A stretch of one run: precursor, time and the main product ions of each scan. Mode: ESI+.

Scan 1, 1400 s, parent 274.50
Abundant at m/z 95.085 / 149.023 / 193.159 / 245.225 / 251.198 / 263.234.
Less abundant at m/z 67.054 / 69.068 / 71.084 / 81.067 / 97.100 / 123.116 / 131.081 / 150.027 / 155.138 / 167.147 / 199.164 / 243.215.

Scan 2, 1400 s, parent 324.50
Abundant at m/z 57.030 / 69.069 / 267.268 / 281.242.
Less abundant at m/z 55.052 / 57.066 / 85.101 / 153.134 / 307.267.

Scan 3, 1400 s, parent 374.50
Abundant at m/z 341.301 / 359.314.
Less abundant at m/z 57.071 / 67.055 / 71.085 / 85.101 / 95.088 / 123.119 / 137.132 / 149.024 / 267.269.

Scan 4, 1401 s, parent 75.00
Abundant at m/z 59.052 / 60.044.
Less abundant at m/z 53.038 / 61.034 / 67.039 / 69.045 / 70.056 / 72.041.

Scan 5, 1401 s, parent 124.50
Abundant at m/z 60.045 / 65.040 / 72.081 / 73.067 / 77.038 / 79.053 / 92.049 / 93.059 / 107.075 / 108.081 / 109.013 / 109.070 / 120.081 / 122.096.
Less abundant at m/z 91.048 / 106.069 / 118.070 / 121.029.

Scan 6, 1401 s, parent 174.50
Abundant at m/z 149.020 / 158.156.
Less abundant at m/z 55.054 / 57.069 / 65.034 / 67.053 / 102.091 / 105.068 / 109.101 / 117.055 / 130.067 / 133.094 / 135.096 / 135.117 / 152.139 / 158.097 / 161.127 / 167.107.

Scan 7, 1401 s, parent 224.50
Abundant at m/z 67.053 / 81.069 / 91.052 / 93.069 / 95.084 / 107.086 / 119.084 / 121.097 / 133.098 / 144.078 / 149.020 / 163.156 / 165.170 / 175.150 / 189.161 / 191.182 / 203.130 / 207.162.

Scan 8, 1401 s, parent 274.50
Abundant at m/z 81.068 / 95.085 / 121.094 / 135.115 / 149.025 / 155.142 / 163.148 / 179.142 / 211.166 / 245.229 / 251.205 / 252.214 / 263.238 / 264.237.
Less abundant at m/z 57.068 / 67.053 / 69.070 / 93.069.

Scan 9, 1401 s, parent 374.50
Abundant at m/z 341.306 / 359.318 / 360.304.
Less abundant at m/z 95.087 / 267.271 / 342.308.

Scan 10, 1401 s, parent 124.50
Abundant at m/z 60.045 / 65.035 / 72.081 / 77.039 / 91.054 / 93.058 / 106.064 / 107.068 / 108.078 / 109.009 / 114.092 / 120.082 / 122.097.
Less abundant at m/z 51.021 / 66.030 / 73.063 / 86.069 / 92.051.

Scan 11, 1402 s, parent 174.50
Abundant at m/z 158.153.
Less abundant at m/z 69.070 / 73.067 / 79.055 / 93.067 / 102.091 / 107.076 / 117.060 / 120.047 / 121.102 / 122.061 / 130.067 / 135.115 / 145.087 / 158.091 / 161.132 / 172.110.
Low abundance at m/z 172.165.

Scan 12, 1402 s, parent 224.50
Abundant at m/z 67.055 / 81.070 / 95.087 / 109.102 / 121.102 / 133.101 / 135.123 / 137.132 / 147.115 / 149.026 / 161.130 / 163.144 / 167.103 / 177.052 / 189.163 / 195.139 / 197.185 / 207.176.

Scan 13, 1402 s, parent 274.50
Abundant at m/z 67.053 / 81.068 / 135.119 / 149.021 / 171.111 / 245.227 / 251.198 / 263.232.
Less abundant at m/z 83.085 / 95.084 / 107.084 / 121.103 / 150.023 / 161.130 / 175.142 / 233.193 / 243.210 / 252.209.

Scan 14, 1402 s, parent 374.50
Abundant at m/z 341.306 / 359.317.
Less abundant at m/z 85.106 / 95.083 / 109.101 / 154.162 / 267.272 / 268.276 / 285.263 / 342.306 / 360.329.

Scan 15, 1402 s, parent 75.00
Abundant at m/z 59.053 / 60.044.
Less abundant at m/z 56.049 / 61.037 / 69.044 / 72.080.

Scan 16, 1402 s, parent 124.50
Abundant at m/z 51.022 / 56.048 / 59.049 / 60.044 / 67.041 / 72.080 / 73.063 / 100.074 / 103.052 / 106.064 / 107.072 / 108.079 / 109.008 / 109.076 / 122.091.
Less abundant at m/z 65.040 / 69.045 / 81.068.

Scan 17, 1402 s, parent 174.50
Abundant at m/z 152.137 / 158.154.
Less abundant at m/z 57.068 / 67.053 / 83.083 / 93.063 / 102.090 / 117.052 / 121.100 / 131.076 / 135.103 / 149.021 / 156.139 / 158.098 / 159.159 / 161.130 / 170.081 / 172.106.

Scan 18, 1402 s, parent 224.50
Abundant at m/z 81.069 / 93.070 / 95.083 / 97.096 / 109.100 / 131.087 / 133.101 / 135.114 / 149.026 / 151.087 / 159.120 / 161.129 / 163.149 / 175.145 / 177.053 / 189.162 / 205.164 / 207.174.

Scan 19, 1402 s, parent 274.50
Abundant at m/z 67.055 / 81.070 / 95.086 / 123.120 / 135.117 / 149.025 / 245.227 / 251.198 / 263.240.
Less abundant at m/z 57.073 / 83.085 / 121.103 / 147.123 / 149.136 / 150.028 / 177.126 / 195.149 / 261.214.

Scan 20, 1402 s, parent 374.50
Abundant at m/z 341.301.
Less abundant at m/z 71.087 / 95.085.

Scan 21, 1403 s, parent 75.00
Abundant at m/z 59.049 / 59.063 / 60.044 / 61.038 / 69.044.
Less abundant at m/z 50.015 / 60.083 / 67.052 / 70.066 / 73.061.
Low abundance at m/z 72.077.

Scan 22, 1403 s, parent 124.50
Abundant at m/z 55.055 / 61.040 / 65.042 / 66.036 / 72.081 / 73.064 / 80.046 / 91.054 / 93.055 / 103.059 / 106.064 / 107.076 / 108.076 / 109.011 / 109.076 / 122.093.
Less abundant at m/z 78.031 / 92.050.

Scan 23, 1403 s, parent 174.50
Abundant at m/z 158.153 / 161.133 / 172.107.
Less abundant at m/z 57.067 / 78.041 / 81.070 / 91.052 / 95.087 / 119.078 / 121.091 / 131.089 / 133.102 / 135.100 / 151.119 / 152.143 / 158.092 / 162.132 / 170.093.

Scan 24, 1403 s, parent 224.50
Abundant at m/z 67.055 / 79.053 / 81.070 / 107.087 / 121.034 / 135.082 / 135.116 / 149.026 / 189.164 / 195.135 / 205.163 / 207.172.
Less abundant at m/z 93.073 / 123.121 / 159.079 / 161.134 / 179.139 / 215.185.

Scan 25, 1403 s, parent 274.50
Abundant at m/z 149.022 / 251.204.
Less abundant at m/z 67.054 / 81.071 / 95.086 / 107.086 / 121.101 / 123.116 / 135.117 / 137.131 / 145.095 / 147.112 / 163.115 / 164.154 / 165.126 / 205.091 / 252.195 / 263.229.

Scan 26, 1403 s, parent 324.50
Abundant at m/z 57.063 / 69.068 / 85.100 / 95.084 / 109.099 / 123.085 / 135.120 / 263.246 / 285.294.
Less abundant at m/z 71.083 / 161.135.

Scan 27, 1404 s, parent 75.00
Abundant at m/z 59.059 / 60.043.
Less abundant at m/z 51.023 / 53.037 / 61.037 / 69.045 / 70.063.
Low abundance at m/z 50.015.

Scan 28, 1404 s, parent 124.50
Abundant at m/z 60.043 / 65.042 / 72.080 / 73.064 / 77.042 / 79.053 / 106.064 / 108.084 / 111.096 / 114.090 / 117.139 / 121.083 / 122.094.
Less abundant at m/z 55.055 / 61.043 / 100.078 / 109.010 / 109.078.

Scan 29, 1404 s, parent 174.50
Abundant at m/z 119.084 / 121.096 / 158.155 / 161.134 / 172.101.
Less abundant at m/z 57.069 / 95.085 / 102.089 / 117.064 / 133.101 / 135.111 / 149.023 / 156.079 / 158.093 / 159.156 / 162.131 / 170.101 / 171.107.

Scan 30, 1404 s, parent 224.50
Abundant at m/z 67.053 / 79.054 / 81.070 / 93.068 / 95.084 / 107.079 / 121.102 / 135.079 / 135.118 / 147.116 / 149.021 / 149.098 / 161.133 / 163.110 / 163.144 / 173.122 / 179.089 / 220.203.

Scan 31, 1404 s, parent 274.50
Abundant at m/z 81.070 / 95.085 / 149.022 / 251.202 / 263.232.
Less abundant at m/z 67.054 / 96.091 / 123.117 / 137.129 / 149.132 / 151.115 / 163.112 / 191.174 / 215.167 / 245.227 / 252.205 / 253.198 / 265.215.

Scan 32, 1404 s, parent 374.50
Abundant at m/z 267.264 / 341.307.
Less abundant at m/z 81.070 / 85.097 / 342.304.
Low abundance at m/z 71.083.

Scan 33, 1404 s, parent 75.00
Abundant at m/z 60.044.
Less abundant at m/z 53.038 / 55.055 / 61.042 / 70.064.
Low abundance at m/z 51.020.

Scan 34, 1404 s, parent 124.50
Abundant at m/z 58.066 / 59.050 / 60.045 / 65.037 / 72.082 / 77.040 / 78.035 / 91.054 / 92.048 / 106.063 / 108.081 / 113.107 / 120.083 / 122.100.
Less abundant at m/z 79.059 / 80.051 / 100.073 / 117.098.

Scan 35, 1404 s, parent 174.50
Abundant at m/z 119.089 / 158.154 / 161.134 / 170.096.
Less abundant at m/z 67.053 / 81.070 / 92.057 / 93.059 / 95.085 / 121.103 / 133.107 / 135.116 / 149.027 / 156.082 / 158.097 / 159.154 / 162.135 / 163.111.

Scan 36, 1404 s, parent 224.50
Abundant at m/z 67.053 / 81.070 / 91.055 / 107.082 / 119.088 / 121.100 / 137.135 / 145.104 / 149.023 / 159.119 / 167.102 / 181.122 / 189.156 / 205.154 / 207.173 / 215.188.
Less abundant at m/z 151.152 / 163.144.

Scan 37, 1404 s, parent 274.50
Abundant at m/z 67.053 / 81.067 / 95.084 / 135.116 / 149.022 / 149.131 / 251.197 / 263.229.
Less abundant at m/z 93.070 / 121.100 / 133.096 / 137.135 / 145.094 / 150.026 / 187.136 / 205.083 / 245.230 / 270.275.

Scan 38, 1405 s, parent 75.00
Abundant at m/z 60.046.
Less abundant at m/z 52.026 / 53.037 / 59.049 / 59.061 / 61.049 / 69.046 / 70.066.
Low abundance at m/z 73.083.

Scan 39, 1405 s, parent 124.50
Abundant at m/z 60.045 / 108.082 / 109.013 / 120.082 / 121.091 / 122.097.
Less abundant at m/z 59.049 / 65.039 / 67.054 / 69.042 / 73.065 / 79.055 / 102.090 / 103.056 / 104.060 / 106.065 / 107.072 / 114.095.

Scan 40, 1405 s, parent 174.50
Abundant at m/z 152.143 / 156.079 / 158.092 / 158.152.
Less abundant at m/z 79.048 / 93.059 / 95.084 / 102.089 / 107.078 / 119.082 / 130.064 / 135.102 / 149.023 / 150.129 / 159.156 / 161.132 / 162.132 / 172.099.

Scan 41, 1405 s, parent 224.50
Abundant at m/z 67.056 / 79.056 / 81.071 / 85.064 / 91.054 / 105.069 / 119.085 / 121.102 / 123.114 / 133.101 / 149.024 / 149.100 / 179.141 / 181.123 / 195.144 / 205.139 / 207.168 / 222.207.

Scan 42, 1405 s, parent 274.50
Abundant at m/z 67.053 / 81.069 / 95.084 / 135.116 / 149.021 / 150.025 / 251.197 / 263.236.
Less abundant at m/z 93.069 / 121.098 / 137.133 / 159.108 / 175.150 / 197.152 / 205.084 / 233.195 / 245.209 / 253.222.

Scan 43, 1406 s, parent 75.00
Abundant at m/z 60.044 / 61.043.
Less abundant at m/z 53.041 / 55.055 / 58.032 / 59.050 / 59.062 / 70.065 / 72.080.
Low abundance at m/z 53.002 / 60.082 / 65.994.

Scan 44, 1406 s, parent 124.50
Abundant at m/z 60.045 / 65.038 / 67.046 / 72.082 / 77.038 / 93.059 / 106.064 / 107.069 / 108.081 / 109.011 / 109.073 / 121.089 / 122.096.
Less abundant at m/z 78.033 / 81.066 / 91.055 / 100.078 / 121.053.

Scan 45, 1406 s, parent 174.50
Abundant at m/z 158.153 / 161.132.
Less abundant at m/z 55.055 / 93.067 / 95.083 / 102.088 / 105.070 / 109.100 / 119.086 / 120.089 / 121.080 / 121.089 / 123.088 / 137.133 / 149.023 / 152.145 / 158.096 / 170.102.

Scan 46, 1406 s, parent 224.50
Abundant at m/z 67.055 / 79.055 / 81.071 / 91.055 / 93.070 / 109.100 / 119.088 / 121.101 / 123.111 / 133.098 / 137.125 / 140.993 / 149.024 / 149.131 / 159.123 / 181.126 / 205.162 / 205.188.

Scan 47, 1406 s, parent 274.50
Abundant at m/z 67.053 / 149.025 / 251.200 / 263.235.
Less abundant at m/z 81.068 / 93.067 / 95.083 / 105.070 / 107.085 / 117.065 / 121.101 / 131.090 / 135.115 / 149.093 / 163.115 / 195.139 / 215.181 / 245.223.

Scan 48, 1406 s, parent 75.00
Abundant at m/z 59.060 / 60.044.
Less abundant at m/z 69.045 / 70.065 / 72.078.

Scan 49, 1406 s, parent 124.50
Abundant at m/z 60.043 / 65.037 / 67.050 / 73.064 / 79.055 / 92.049 / 93.060 / 94.056 / 103.964 / 106.064 / 108.078 / 109.006 / 109.078 / 114.090 / 122.093.
Less abundant at m/z 72.080 / 86.065 / 87.051.

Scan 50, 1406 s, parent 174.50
Abundant at m/z 158.153.
Less abundant at m/z 57.070 / 93.067 / 102.090 / 107.080 / 133.100 / 135.116 / 137.132 / 149.024 / 155.079 / 156.083 / 158.095 / 159.084 / 159.154 / 161.129 / 163.133 / 170.099 / 172.099.

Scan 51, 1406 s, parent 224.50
Abundant at m/z 67.054 / 81.070 / 93.067 / 95.084 / 107.083 / 123.115 / 131.084 / 135.119 / 137.136 / 145.101 / 149.024 / 149.134 / 161.132 / 163.110 / 189.166 / 207.179 / 215.172 / 220.186.

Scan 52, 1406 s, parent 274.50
Abundant at m/z 67.054 / 81.069 / 121.103 / 135.117 / 149.024 / 195.144 / 251.204 / 263.234.
Less abundant at m/z 93.070 / 95.085 / 133.098 / 137.133 / 149.133 / 161.131 / 181.121 / 225.185 / 245.231 / 252.210.

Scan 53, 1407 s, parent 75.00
Abundant at m/z 60.043 / 70.063.
Less abundant at m/z 53.039 / 59.050 / 61.036 / 67.046 / 69.042.

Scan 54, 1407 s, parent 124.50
Abundant at m/z 73.064 / 77.036 / 93.057 / 106.066 / 108.081 / 109.011 / 109.080 / 114.093 / 122.095.
Less abundant at m/z 51.021 / 60.045 / 65.038 / 72.079 / 80.050 / 91.051 / 102.086 / 117.055 / 120.078.

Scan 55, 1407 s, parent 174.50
Abundant at m/z 158.153.
Less abundant at m/z 67.053 / 73.062 / 91.054 / 105.070 / 135.111 / 136.024 / 137.134 / 149.021 / 152.141 / 153.115 / 156.083 / 159.107 / 159.146 / 161.129 / 163.114 / 165.134 / 170.099.

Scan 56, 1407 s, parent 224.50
Abundant at m/z 55.054 / 67.054 / 81.069 / 93.069 / 95.087 / 121.103 / 123.116 / 133.103 / 149.025 / 149.131 / 150.026 / 161.137 / 163.144 / 195.142 / 201.181 / 205.168 / 207.175 / 215.181.

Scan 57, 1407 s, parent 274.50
Abundant at m/z 81.068 / 149.025.
Less abundant at m/z 67.056 / 93.069 / 95.086 / 106.089 / 121.103 / 123.119 / 135.115 / 136.111 / 149.132 / 181.130 / 195.141 / 215.178 / 251.205 / 252.207 / 261.227 / 270.289.

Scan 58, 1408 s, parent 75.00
Abundant at m/z 60.043.
Less abundant at m/z 51.025 / 52.031 / 55.053 / 56.048 / 59.048 / 61.041 / 66.042 / 69.040 / 70.065.

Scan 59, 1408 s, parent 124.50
Abundant at m/z 60.045 / 65.037 / 72.081 / 73.064 / 79.052 / 80.048 / 103.052 / 106.066 / 108.083 / 122.093.
Less abundant at m/z 55.055 / 67.043 / 70.063 / 88.071 / 91.052 / 93.054 / 100.072 / 120.048.

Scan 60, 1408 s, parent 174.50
Abundant at m/z 158.156.
Less abundant at m/z 57.069 / 81.071 / 107.084 / 109.075 / 119.084 / 130.072 / 135.108 / 149.027 / 152.062 / 152.131 / 156.084 / 158.097 / 159.159 / 161.136 / 162.139 / 170.096 / 172.096.

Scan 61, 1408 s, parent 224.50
Abundant at m/z 67.056 / 79.049 / 81.070 / 93.072 / 109.106 / 119.087 / 121.103 / 135.116 / 149.021 / 203.110 / 205.160 / 217.106.
Less abundant at m/z 91.056 / 95.087 / 137.141 / 145.099 / 147.124 / 155.070.

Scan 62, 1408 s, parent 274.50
Abundant at m/z 149.023 / 251.200.
Less abundant at m/z 67.054 / 79.056 / 81.067 / 95.082 / 107.081 / 119.091 / 121.101 / 135.111 / 149.133 / 163.108 / 164.108 / 171.114 / 195.129 / 205.091 / 245.228 / 247.233.

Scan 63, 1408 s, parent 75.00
Abundant at m/z 60.044.
Less abundant at m/z 58.061 / 59.046 / 61.042 / 63.997 / 72.078.
Low abundance at m/z 51.021 / 53.039.

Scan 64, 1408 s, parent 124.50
Abundant at m/z 51.023 / 60.046 / 65.040 / 72.079 / 73.067 / 77.038 / 103.057 / 106.064 / 107.074 / 108.083 / 120.086 / 122.098.
Less abundant at m/z 59.049 / 80.048 / 102.093 / 109.011 / 121.078 / 121.088.

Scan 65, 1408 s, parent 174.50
Abundant at m/z 133.105 / 158.096 / 158.156 / 161.135.
Less abundant at m/z 81.072 / 92.059 / 93.072 / 95.086 / 102.090 / 115.055 / 119.087 / 121.103 / 123.084 / 149.019 / 152.145 / 159.161 / 163.045 / 172.113.

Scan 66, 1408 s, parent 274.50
Abundant at m/z 149.022 / 251.196.
Less abundant at m/z 67.054 / 79.052 / 81.067 / 101.054 / 109.099 / 123.118 / 135.116 / 145.096 / 149.138 / 150.023 / 151.024 / 195.137 / 199.178 / 205.086 / 263.234 / 270.283.

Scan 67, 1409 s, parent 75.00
Abundant at m/z 60.046.
Less abundant at m/z 53.038 / 55.052 / 58.032 / 59.056 / 61.040 / 65.038 / 69.045 / 73.066.

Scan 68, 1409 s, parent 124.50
Abundant at m/z 60.045 / 65.039 / 73.066 / 77.038 / 79.056 / 94.060 / 103.053 / 106.067 / 107.070 / 108.080 / 109.012 / 114.095 / 122.098.
Less abundant at m/z 71.066 / 72.080 / 93.059 / 100.078 / 102.097.

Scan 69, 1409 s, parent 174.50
Abundant at m/z 158.153.
Less abundant at m/z 81.066 / 95.086 / 107.080 / 121.086 / 128.052 / 129.067 / 156.088 / 158.093 / 159.157 / 161.128 / 170.095.
Low abundance at m/z 57.068 / 149.022 / 163.125 / 172.093 / 172.116.

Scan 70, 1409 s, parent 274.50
Abundant at m/z 149.024.
Less abundant at m/z 79.057 / 81.070 / 93.073 / 95.087 / 123.116 / 133.100 / 145.102 / 150.035 / 151.108 / 177.131 / 201.045 / 252.219 / 263.244.
Low abundance at m/z 65.038 / 135.115 / 149.128 / 251.206.

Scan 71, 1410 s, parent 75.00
Abundant at m/z 60.044.
Less abundant at m/z 51.025 / 53.041 / 55.054 / 56.051 / 58.033 / 61.043 / 69.045.

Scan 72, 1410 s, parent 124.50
Abundant at m/z 60.046 / 61.040 / 67.053 / 72.082 / 73.068 / 77.040 / 78.040 / 79.054 / 92.048 / 93.058 / 100.075 / 106.065 / 108.081 / 109.080 / 114.092 / 120.085 / 121.094 / 122.096.

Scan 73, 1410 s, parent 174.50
Abundant at m/z 158.152.
Less abundant at m/z 57.067 / 93.053 / 102.090 / 115.052 / 120.075 / 121.095 / 127.069 / 134.099 / 135.116 / 149.020 / 152.143 / 158.092 / 161.133 / 163.123 / 165.130 / 169.076.
Low abundance at m/z 170.095.

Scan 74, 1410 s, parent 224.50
Abundant at m/z 67.055 / 79.051 / 81.067 / 93.062 / 95.086 / 121.098 / 133.100 / 135.110 / 149.023 / 161.129 / 177.051 / 189.167 / 205.173 / 215.177 / 221.141.
Less abundant at m/z 123.115 / 149.117 / 159.112.

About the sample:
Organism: Homo sapiens
Instrument: TripleTOF 5600+
Run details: material: serum; clinical group: NASH without carcinoma; method: SWATH positive mode
Data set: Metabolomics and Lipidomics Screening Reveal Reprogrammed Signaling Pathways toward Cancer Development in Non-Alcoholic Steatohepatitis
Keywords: NASH, HCC, Cancer, Metabolomics
Accession: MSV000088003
